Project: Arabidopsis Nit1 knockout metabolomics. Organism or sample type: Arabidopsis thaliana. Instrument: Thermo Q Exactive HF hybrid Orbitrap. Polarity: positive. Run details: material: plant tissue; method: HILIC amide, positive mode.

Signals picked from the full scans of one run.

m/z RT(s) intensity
189.1792 530 3.0e7
178.0356 530 2.4e7
60.0559 530 1.3e7
203.1505 532 1.7e8
66.0684 532 1.1e7
333.2724 532 1.1e7
72.0809 534 1.5e7
131.1371 535 1.2e7
146.0635 537 4.8e7
219.0978 537 3.1e7
258.1104 537 1.4e7
133.0608 537 1.2e7
308.0914 537 1.5e8
471.1042 537 1.5e7
174.1603 538 1.2e7
203.1505 539 2.6e8
244.0930 541 1.5e8
367.1397 542 3.0e8
184.0734 543 1.9e9
137.0637 544 5.8e7
193.1317 544 5.0e7
199.1317 544 1.3e7
74.0237 544 1.2e7
134.0448 544 4.7e8
88.0394 544 4.0e7
116.0343 544 3.1e7
135.0482 544 2.2e7
291.1189 545 2.6e7
188.1759 546 7.4e7
179.1286 546 6.4e7
357.2500 546 5.2e7
130.0501 546 1.3e7
185.1285 546 1.5e7
369.2499 547 1.2e7
309.1295 547 6.4e8
314.1953 547 1.6e7
304.1507 547 1.3e7
131.1292 548 1.3e9
114.1027 548 9.1e7
132.1325 548 7.5e7
